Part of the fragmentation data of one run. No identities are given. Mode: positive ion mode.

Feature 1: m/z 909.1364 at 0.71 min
(288.122, 100)
(290.137, 55)
(291.134, 11)
(270.063, 10)
(270.110, 8)
(271.122, 7)
(806.847, 7)
(82.944, 7)
(289.133, 7)
(752.423, 7)
(536.729, 6)
(507.931, 6)
(689.873, 6)
(793.284, 6)
(469.243, 6)
(779.754, 6)
(524.688, 5)
(664.414, 5)

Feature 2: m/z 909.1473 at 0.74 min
(288.123, 100)
(290.142, 24)
(291.146, 18)
(270.114, 18)
(289.135, 18)
(213.077, 14)
(272.127, 12)
(252.076, 7)
(271.113, 7)
(289.110, 7)
(393.120, 7)
(621.968, 6)
(289.352, 6)
(803.851, 6)
(506.755, 6)
(628.756, 6)
(744.875, 6)
(812.834, 6)

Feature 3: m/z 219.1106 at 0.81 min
(217.104, 100)
(103.077, 26)
(219.109, 22)
(84.962, 22)
(212.955, 20)
(187.993, 19)
(201.863, 19)
(162.012, 18)
(177.055, 18)
(158.118, 17)
(173.939, 16)
(214.926, 14)
(196.943, 13)

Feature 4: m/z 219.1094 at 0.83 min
(217.103, 100)
(176.783, 35)
(176.985, 21)
(202.111, 18)
(207.010, 18)
(156.104, 16)
(177.941, 16)
(178.924, 16)
(211.080, 16)
(179.140, 15)
(84.955, 13)

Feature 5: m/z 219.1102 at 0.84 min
(217.105, 100)
(219.111, 65)
(206.998, 13)
(207.956, 10)
(137.922, 10)
(172.951, 9)
(172.122, 9)
(212.963, 8)
(177.018, 8)

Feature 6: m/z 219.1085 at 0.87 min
(219.110, 100)
(217.105, 83)
(194.940, 47)
(176.926, 23)
(186.932, 22)
(167.035, 20)
(91.061, 20)
(156.098, 18)
(177.017, 18)
(185.119, 14)

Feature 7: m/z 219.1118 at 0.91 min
(219.109, 100)
(217.105, 98)
(90.056, 12)
(177.108, 10)

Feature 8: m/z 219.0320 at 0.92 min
(217.105, 100)
(100.075, 13)
(136.953, 11)
(87.079, 10)
(134.954, 10)
(184.097, 10)
(194.915, 9)
(194.952, 8)
(90.055, 7)

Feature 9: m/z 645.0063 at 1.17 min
(509.890, 100)
(281.073, 87)
(533.952, 73)
(544.411, 68)
(386.891, 65)
(474.078, 65)
(524.922, 65)
(195.025, 62)
(479.808, 62)
(603.957, 59)
(599.820, 57)
(602.021, 54)
(627.905, 54)
(622.037, 51)
(625.739, 51)
(555.669, 46)
(529.143, 43)

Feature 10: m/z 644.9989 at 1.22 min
(147.087, 100)
(515.812, 61)
(174.141, 54)
(319.796, 45)
(509.066, 45)
(578.373, 45)
(325.013, 43)
(376.959, 39)
(313.084, 37)
(457.025, 37)
(569.798, 36)
(615.859, 34)
(423.049, 28)
(604.034, 25)
(282.892, 24)

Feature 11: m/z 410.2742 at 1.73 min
(172.135, 100)
(154.125, 38)
(173.139, 12)
(292.813, 7)
(224.096, 5)
(168.979, 5)
(194.999, 5)
(276.869, 5)
(199.107, 5)
(95.082, 4)
(304.874, 4)
(208.986, 4)
(262.003, 4)
(80.949, 4)
(395.127, 3)
(380.986, 3)
(339.222, 3)
(342.944, 3)

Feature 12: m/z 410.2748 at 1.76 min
(172.133, 100)
(154.124, 13)
(173.137, 11)
(137.095, 3)
(138.099, 3)
(155.126, 2)
(254.941, 2)

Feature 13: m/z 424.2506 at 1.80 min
(172.133, 100)
(154.123, 15)
(137.095, 10)
(173.135, 6)
(347.181, 3)
(317.199, 3)
(175.131, 3)
(155.127, 3)
(254.906, 3)
(119.085, 2)
(171.143, 2)
(262.141, 2)
(406.852, 2)
(269.130, 2)

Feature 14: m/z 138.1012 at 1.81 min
(109.100, 100)
(122.044, 97)
(119.088, 88)
(81.035, 55)
(124.989, 55)
(126.045, 55)
(138.100, 50)
(95.086, 43)
(114.971, 41)
(93.069, 36)
(125.963, 31)

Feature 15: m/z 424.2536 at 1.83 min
(172.133, 100)
(173.136, 14)
(154.124, 11)
(137.094, 4)
(377.029, 3)
(155.123, 3)
(252.013, 2)
(113.976, 2)

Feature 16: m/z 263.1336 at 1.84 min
(261.131, 100)
(263.136, 20)
(201.088, 4)
(182.980, 3)
(203.023, 3)
(243.090, 3)
(138.100, 3)
(260.963, 3)
(243.025, 2)
(260.862, 2)

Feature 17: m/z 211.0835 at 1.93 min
(211.084, 100)
(154.064, 31)
(126.066, 10)
(196.058, 9)
(139.036, 9)
(153.086, 8)
(193.082, 7)
(109.065, 7)
(152.971, 7)
(202.937, 6)
(115.996, 6)
(175.103, 5)
(137.095, 5)
(170.059, 5)
(175.957, 5)
(124.075, 5)
(83.048, 4)
(129.932, 4)

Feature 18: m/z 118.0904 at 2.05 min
(118.086, 100)
(76.931, 9)

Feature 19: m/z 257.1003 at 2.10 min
(257.100, 100)
(133.086, 5)
(190.989, 5)
(140.068, 4)
(158.179, 4)
(165.169, 4)
(251.084, 4)
(230.243, 3)
(231.937, 2)
(164.926, 2)
(192.112, 2)
(252.944, 2)
(233.057, 2)

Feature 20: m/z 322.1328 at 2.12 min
(320.142, 100)
(322.130, 31)
(304.150, 18)
(164.074, 16)
(112.046, 15)
(219.087, 15)
(207.061, 15)
(280.012, 15)
(304.956, 15)
(120.989, 14)
(299.072, 14)
(202.909, 14)
(245.054, 13)
(277.100, 13)
(303.129, 13)
(307.124, 13)
(139.071, 12)
(261.125, 12)

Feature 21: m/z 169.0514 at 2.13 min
(169.051, 100)
(126.044, 58)
(139.055, 51)
(147.038, 41)
(114.945, 31)
(134.958, 26)
(134.089, 21)
(148.053, 21)
(114.969, 20)
(115.006, 19)
(143.974, 19)

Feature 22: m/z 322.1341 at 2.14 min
(320.141, 100)
(262.140, 7)
(319.134, 5)
(256.032, 3)
(214.083, 3)
(233.048, 3)
(277.090, 2)
(303.136, 2)
(243.092, 2)
(289.129, 2)
(207.832, 2)
(265.248, 2)
(171.134, 2)

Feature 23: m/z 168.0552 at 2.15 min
(168.055, 100)
(139.050, 23)
(84.960, 22)
(132.985, 11)
(126.064, 9)
(126.046, 8)
(147.035, 8)
(148.054, 7)
(137.970, 7)
(146.043, 7)
(102.973, 6)
(145.015, 6)
(155.129, 5)
(144.001, 4)

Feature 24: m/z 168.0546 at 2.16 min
(168.055, 100)
(139.052, 16)
(126.043, 10)
(84.962, 7)
(148.056, 5)
(113.041, 4)
(143.992, 4)
(151.093, 4)
(155.046, 4)
(133.040, 3)
(122.042, 3)
(139.077, 3)
(146.046, 3)
(125.037, 3)
(144.077, 3)
(151.030, 3)
(155.067, 3)
(162.004, 3)

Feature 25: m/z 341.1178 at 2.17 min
(341.116, 100)
(268.956, 11)
(119.063, 9)
(289.044, 9)
(177.110, 9)
(150.057, 8)
(147.118, 7)
(249.886, 7)
(97.992, 7)
(239.088, 7)
(211.082, 7)
(296.026, 7)
(317.955, 7)
(176.057, 6)
(81.068, 6)
(283.168, 6)
(299.159, 6)
(324.079, 6)

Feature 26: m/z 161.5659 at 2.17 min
(139.054, 100)
(145.017, 31)
(137.989, 26)
(139.982, 25)
(126.953, 22)
(148.055, 19)
(100.990, 15)
(117.076, 15)

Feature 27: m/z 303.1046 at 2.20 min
(303.103, 100)
(284.128, 68)
(187.073, 23)
(228.093, 20)
(227.097, 18)
(212.075, 14)
(241.088, 13)
(229.090, 11)
(183.043, 10)
(134.032, 9)
(239.029, 9)
(301.126, 9)
(199.075, 9)
(213.091, 9)
(198.093, 8)
(240.114, 7)
(150.022, 7)
(236.099, 7)

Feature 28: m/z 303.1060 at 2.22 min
(303.109, 100)
(284.126, 23)
(275.115, 20)
(227.095, 14)
(243.062, 10)
(154.064, 10)
(189.138, 10)
(286.975, 10)
(233.998, 9)
(213.076, 9)
(189.078, 9)
(230.093, 9)
(257.037, 9)
(237.025, 8)
(149.136, 7)
(215.949, 7)
(228.101, 7)
(241.250, 7)

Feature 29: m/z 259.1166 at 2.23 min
(94.064, 100)
(242.165, 93)
(199.053, 90)
(213.972, 90)
(215.065, 86)
(129.029, 83)
(216.943, 72)
(204.072, 69)
(126.061, 62)
(213.115, 62)
(180.137, 59)

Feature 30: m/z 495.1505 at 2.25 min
(495.149, 100)
(142.938, 11)
(375.193, 10)
(167.004, 8)
(153.878, 7)
(415.245, 7)
(434.033, 7)
(285.128, 7)
(276.096, 7)
(323.204, 7)
(348.931, 7)
(354.216, 7)
(409.937, 7)
(152.066, 7)
(258.921, 7)
(291.934, 7)
(296.913, 7)
(430.226, 6)

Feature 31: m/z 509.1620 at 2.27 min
(509.163, 100)
(295.055, 14)
(467.218, 12)
(375.117, 11)
(507.073, 11)
(470.121, 10)
(154.938, 10)
(251.072, 10)
(287.152, 9)
(159.007, 9)
(151.034, 8)
(448.100, 8)
(224.027, 8)
(151.075, 7)
(173.065, 7)
(277.068, 7)
(405.029, 7)
(415.188, 7)

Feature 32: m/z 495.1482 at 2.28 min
(495.149, 100)
(493.177, 11)
(462.081, 7)
(341.409, 6)
(318.156, 6)
(176.152, 5)
(342.816, 5)
(300.086, 5)
(146.069, 5)
(316.960, 5)
(144.896, 5)
(268.021, 5)
(311.188, 5)
(452.695, 5)
(195.065, 4)
(274.155, 4)
(389.219, 4)
(431.213, 4)

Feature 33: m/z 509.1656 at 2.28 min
(509.162, 100)
(429.175, 14)
(466.548, 10)
(143.033, 8)
(221.078, 8)
(149.020, 8)
(327.149, 8)
(415.189, 8)
(195.874, 7)
(489.246, 7)
(89.060, 7)
(202.093, 7)
(376.205, 7)
(416.948, 7)
(465.046, 7)
(154.934, 7)
(289.088, 7)
(196.056, 6)

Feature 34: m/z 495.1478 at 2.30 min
(495.147, 100)
(493.171, 16)
(375.195, 11)
(175.154, 10)
(433.771, 7)
(375.253, 7)
(415.855, 6)
(131.087, 6)
(141.094, 6)
(302.908, 6)
(239.084, 6)
(336.097, 6)
(416.998, 6)
(273.044, 5)
(283.115, 5)
(425.968, 5)
(437.076, 5)
(355.150, 5)

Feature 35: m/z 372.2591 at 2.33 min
(327.199, 100)
(372.258, 67)
(103.039, 32)
(89.057, 18)
(178.121, 10)
(166.958, 10)
(288.987, 9)
(337.146, 9)
(164.101, 9)
(325.831, 8)
(351.158, 8)
(328.201, 7)
(355.163, 7)
(233.907, 7)
(294.012, 7)
(112.958, 7)
(279.149, 6)
(169.088, 6)

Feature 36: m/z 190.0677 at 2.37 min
(190.068, 100)
(161.063, 15)
(168.053, 11)
(138.978, 10)
(137.995, 8)
(173.063, 7)
(113.036, 6)
(177.997, 6)
(182.074, 6)
(148.054, 6)
(126.972, 5)
(139.052, 5)
(123.963, 5)
(141.960, 4)
(147.953, 4)
(114.947, 4)

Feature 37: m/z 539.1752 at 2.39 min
(539.174, 100)
(419.229, 37)
(437.239, 16)
(537.146, 10)
(148.921, 6)
(268.057, 6)
(264.029, 6)
(274.051, 6)
(503.462, 5)
(309.128, 5)
(536.184, 5)
(316.076, 5)
(325.079, 5)
(437.015, 5)
(481.074, 5)
(504.307, 4)
(526.263, 4)
(466.111, 4)

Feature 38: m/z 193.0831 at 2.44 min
(193.084, 100)
(133.069, 11)
(171.075, 9)
(123.009, 8)
(120.043, 7)
(170.910, 7)
(170.973, 7)
(123.958, 6)
(168.980, 6)
(126.022, 6)
(190.961, 6)
(137.963, 6)
(120.981, 5)

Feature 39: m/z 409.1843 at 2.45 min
(407.188, 100)
(409.183, 49)
(363.167, 4)

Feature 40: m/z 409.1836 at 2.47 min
(407.188, 100)
(409.184, 94)
(231.083, 2)

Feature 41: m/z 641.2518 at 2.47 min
(371.228, 100)
(133.085, 22)
(372.231, 19)
(89.059, 18)
(156.012, 16)
(271.032, 14)
(177.112, 12)
(221.140, 5)
(283.176, 3)
(373.234, 3)
(272.032, 2)
(239.147, 2)
(157.016, 2)
(327.199, 2)
(87.041, 2)

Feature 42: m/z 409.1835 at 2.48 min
(407.189, 100)
(409.185, 24)
(349.185, 10)

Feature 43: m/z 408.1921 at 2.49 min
(408.192, 100)
(349.182, 61)
(350.187, 10)
(351.189, 3)

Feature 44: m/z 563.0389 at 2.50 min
(293.015, 100)
(481.267, 27)
(482.263, 23)
(311.020, 8)
(271.033, 8)
(295.012, 7)
(253.991, 6)
(294.014, 5)
(292.961, 5)
(156.010, 5)
(162.866, 4)
(257.093, 4)
(178.129, 4)
(469.089, 4)
(470.457, 4)
(547.190, 4)
(383.078, 4)
(327.001, 4)

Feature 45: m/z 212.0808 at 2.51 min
(212.083, 100)
(161.068, 26)
(139.051, 24)
(148.058, 19)
(183.079, 16)
(184.074, 10)
(164.931, 9)
(172.956, 9)
(155.043, 8)
(154.844, 8)
(127.074, 7)
(135.080, 6)
(171.919, 6)
(205.012, 6)
(187.951, 6)
(129.071, 6)
(195.123, 5)
(200.992, 5)

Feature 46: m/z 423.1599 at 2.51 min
(421.170, 100)
(423.162, 30)
(363.160, 16)
(305.152, 4)
(123.083, 3)
(207.054, 3)
(327.050, 3)
(277.095, 3)
(309.039, 3)
(364.057, 3)
(205.058, 3)
(412.031, 3)
(203.054, 3)
(301.105, 3)
(345.155, 2)
(364.161, 2)
(421.262, 2)
(150.014, 2)

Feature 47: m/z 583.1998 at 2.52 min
(583.200, 100)
(463.246, 8)
(481.261, 7)
(482.259, 5)
(483.260, 5)
(464.250, 4)
(153.030, 4)
(581.205, 3)
(178.996, 3)
(543.607, 3)
(567.273, 3)
(544.659, 3)
(181.102, 3)
(180.109, 3)
(193.065, 3)
(467.096, 3)
(537.120, 3)
(163.084, 3)

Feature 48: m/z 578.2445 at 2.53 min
(481.263, 100)
(482.261, 22)
(483.270, 12)
(497.225, 7)
(327.046, 4)
(277.092, 4)
(575.219, 4)
(390.220, 3)
(232.937, 3)
(547.097, 3)
(394.136, 3)
(216.898, 3)
(313.171, 3)
(350.177, 3)
(482.216, 3)
(499.238, 3)
(278.097, 3)
(331.180, 3)

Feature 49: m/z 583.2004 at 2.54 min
(583.202, 100)
(463.249, 20)
(483.264, 10)
(481.249, 10)
(539.169, 9)
(226.074, 8)
(435.106, 8)
(134.092, 7)
(567.286, 7)
(242.081, 6)
(341.052, 6)
(504.344, 6)
(241.128, 5)
(406.463, 5)
(532.896, 5)
(102.089, 5)
(544.386, 5)
(548.023, 5)

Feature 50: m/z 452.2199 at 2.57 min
(452.217, 100)
(407.193, 19)
(363.178, 4)
(363.145, 4)
(449.224, 4)
(388.813, 4)
(349.189, 4)
(409.218, 3)
(191.092, 3)
(437.242, 3)
(179.090, 3)
(319.129, 3)
(405.087, 3)
(409.815, 3)
(448.100, 3)
(361.023, 3)
(199.062, 2)
(374.386, 2)

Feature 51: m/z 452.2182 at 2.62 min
(452.220, 100)
(393.210, 46)
(394.213, 9)
(395.218, 3)

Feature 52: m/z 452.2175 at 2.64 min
(452.219, 100)
(393.209, 73)
(394.213, 14)
(395.218, 3)

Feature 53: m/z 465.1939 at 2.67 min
(361.138, 100)
(87.044, 97)
(407.207, 97)
(386.774, 94)
(436.273, 94)
(407.183, 92)
(441.221, 92)
(402.079, 89)
(361.185, 83)
(241.089, 78)
(348.228, 78)
(365.167, 78)
(408.199, 78)
(343.063, 75)
(415.264, 75)
(446.147, 75)
(200.110, 72)
(371.227, 72)

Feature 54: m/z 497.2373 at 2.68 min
(495.241, 100)
(497.235, 72)
(495.160, 2)
(451.215, 2)

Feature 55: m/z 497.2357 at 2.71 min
(495.241, 100)
(497.237, 39)
(437.238, 7)

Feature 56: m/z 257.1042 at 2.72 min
(257.102, 100)
(147.038, 54)
(160.047, 48)
(182.062, 32)
(227.103, 28)
(205.016, 21)
(249.045, 21)
(225.080, 18)
(89.057, 16)
(81.036, 14)
(251.079, 12)
(185.086, 11)
(174.071, 11)
(191.071, 11)
(203.072, 11)
(235.097, 10)
(148.060, 10)
(114.942, 10)

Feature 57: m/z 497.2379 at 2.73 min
(495.241, 100)
(437.236, 12)
(497.239, 11)
(438.241, 2)

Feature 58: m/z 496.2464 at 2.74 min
(496.245, 100)
(437.236, 50)
(438.240, 8)

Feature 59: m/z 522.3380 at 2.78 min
(503.306, 100)
(520.333, 88)
(133.086, 52)
(89.059, 44)
(177.112, 22)
(504.309, 22)
(221.139, 6)
(505.312, 5)
(522.338, 5)
(459.281, 4)
(265.164, 3)
(87.043, 3)
(134.089, 3)
(309.192, 3)
(90.063, 2)
(415.255, 2)
(353.217, 2)

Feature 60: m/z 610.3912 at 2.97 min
(608.386, 100)
(591.359, 43)
(133.086, 23)
(89.059, 21)
(592.361, 12)
(177.112, 10)
(610.389, 7)
(593.366, 3)
(221.138, 3)
(87.043, 3)

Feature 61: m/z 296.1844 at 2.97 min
(89.058, 100)
(133.085, 83)
(80.054, 33)
(146.093, 20)
(124.082, 19)
(178.115, 18)
(177.116, 12)
(235.099, 9)
(199.126, 8)
(267.180, 7)
(142.090, 7)
(163.042, 6)
(102.069, 6)
(154.120, 6)
(88.047, 6)
(168.110, 6)
(90.065, 6)
(243.236, 6)

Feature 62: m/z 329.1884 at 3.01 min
(89.059, 100)
(144.077, 73)
(133.085, 69)
(166.090, 45)
(177.113, 33)
(188.103, 31)
(329.184, 10)
(90.064, 9)
(283.179, 7)
(232.132, 7)
(210.118, 6)
(261.130, 6)
(309.186, 5)
(221.139, 5)
(178.114, 5)
(107.072, 5)
(134.088, 5)
(131.069, 4)

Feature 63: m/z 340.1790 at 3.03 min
(340.179, 100)
(89.060, 4)
(338.170, 3)
(338.667, 2)
(177.109, 1)
(193.065, 1)
(133.090, 1)
(337.162, 1)
(166.094, 1)
(321.074, 1)
(285.144, 1)
(309.068, 1)
(329.695, 1)
(316.172, 1)
(285.058, 1)
(195.055, 1)
(338.211, 1)
(312.351, 1)

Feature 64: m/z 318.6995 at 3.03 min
(89.059, 100)
(133.086, 83)
(177.112, 36)
(124.081, 25)
(155.100, 22)
(102.067, 21)
(80.054, 14)
(146.094, 12)
(221.140, 8)
(111.072, 6)
(199.127, 6)
(90.063, 5)
(134.089, 5)
(87.044, 5)
(168.108, 5)
(142.093, 3)
(131.070, 3)
(265.167, 3)

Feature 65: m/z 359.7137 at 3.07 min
(89.060, 100)
(133.086, 86)
(166.089, 77)
(188.105, 55)
(144.078, 46)
(351.202, 41)
(210.116, 37)
(177.112, 34)
(337.169, 16)
(233.071, 13)
(221.139, 12)
(351.700, 11)
(240.115, 11)
(218.099, 9)
(196.085, 8)
(232.133, 8)
(254.140, 7)
(251.080, 6)

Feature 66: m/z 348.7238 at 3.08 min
(89.059, 100)
(133.086, 82)
(177.112, 48)
(155.101, 25)
(199.128, 17)
(166.091, 15)
(144.075, 14)
(340.210, 14)
(221.139, 14)
(188.104, 11)
(124.081, 11)
(80.054, 9)
(347.169, 8)
(102.069, 7)
(243.156, 6)
(87.042, 5)
(134.089, 5)
(340.710, 5)

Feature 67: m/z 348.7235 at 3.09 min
(89.059, 100)
(133.086, 52)
(177.112, 48)
(155.099, 20)
(144.076, 19)
(221.138, 17)
(199.127, 14)
(166.092, 13)
(124.081, 9)
(340.212, 8)
(188.103, 8)
(102.068, 8)
(243.152, 7)
(80.054, 7)
(340.708, 5)
(134.091, 4)
(87.044, 4)
(232.131, 4)

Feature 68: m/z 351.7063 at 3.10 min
(89.059, 100)
(166.090, 78)
(133.085, 70)
(144.077, 60)
(188.103, 48)
(177.113, 33)
(210.115, 21)
(221.136, 17)
(167.092, 11)
(351.704, 10)
(90.064, 9)
(232.131, 9)
(265.169, 8)
(283.170, 6)
(217.099, 6)
(175.096, 6)
(166.052, 5)
(146.097, 5)

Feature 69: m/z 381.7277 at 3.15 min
(89.059, 100)
(133.085, 60)
(373.216, 50)
(188.103, 49)
(166.091, 42)
(177.112, 35)
(210.115, 27)
(144.077, 22)
(373.716, 17)
(221.141, 13)
(374.217, 11)
(232.134, 10)
(359.186, 8)
(254.141, 7)
(277.096, 6)
(134.089, 6)
(283.174, 6)
(90.062, 6)

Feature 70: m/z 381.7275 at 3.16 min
(89.059, 100)
(133.086, 72)
(166.091, 64)
(373.214, 50)
(188.105, 40)
(177.111, 34)
(210.117, 30)
(144.077, 22)
(232.130, 19)
(199.125, 16)
(276.153, 14)
(373.715, 11)
(254.143, 10)
(124.079, 9)
(134.092, 9)
(90.064, 9)
(151.067, 8)
(243.154, 8)

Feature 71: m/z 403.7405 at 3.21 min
(89.059, 100)
(133.086, 64)
(395.228, 62)
(166.091, 41)
(188.104, 35)
(210.117, 29)
(177.112, 27)
(384.233, 19)
(144.078, 17)
(384.740, 17)
(102.067, 11)
(232.131, 11)
(395.731, 11)
(199.124, 10)
(309.192, 10)
(221.139, 9)
(155.099, 9)
(254.144, 8)

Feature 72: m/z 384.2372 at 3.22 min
(133.086, 100)
(89.059, 88)
(177.112, 55)
(155.099, 37)
(124.080, 16)
(199.125, 15)
(146.094, 14)
(102.066, 14)
(80.054, 11)
(221.140, 10)
(168.108, 5)
(265.171, 4)
(131.070, 4)
(111.072, 4)
(87.044, 4)
(90.064, 4)
(243.149, 4)
(107.068, 3)

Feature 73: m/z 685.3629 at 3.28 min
(685.366, 100)
(683.394, 6)
(133.084, 6)
(113.061, 5)
(581.336, 5)
(647.360, 5)
(350.892, 5)
(639.267, 4)
(552.698, 4)
(361.768, 4)
(423.657, 3)
(228.060, 3)
(572.267, 3)
(212.881, 3)
(141.072, 3)
(139.050, 3)
(192.107, 3)
(213.092, 3)

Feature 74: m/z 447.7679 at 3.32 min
(89.059, 100)
(133.085, 97)
(177.114, 45)
(188.105, 45)
(439.253, 38)
(210.117, 30)
(166.091, 25)
(144.077, 23)
(232.129, 18)
(217.106, 16)
(265.165, 15)
(221.140, 14)
(439.754, 14)
(254.141, 14)
(155.100, 11)
(103.037, 11)
(134.091, 11)
(80.053, 8)

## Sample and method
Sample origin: Homo sapiens
MS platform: maXis impact HD
Study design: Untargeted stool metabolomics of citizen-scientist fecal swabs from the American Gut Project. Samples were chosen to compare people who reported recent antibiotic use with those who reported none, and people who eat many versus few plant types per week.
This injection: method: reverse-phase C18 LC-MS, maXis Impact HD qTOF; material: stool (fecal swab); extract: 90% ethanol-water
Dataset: American Gut Phase 1 - Metabolomics
MassIVE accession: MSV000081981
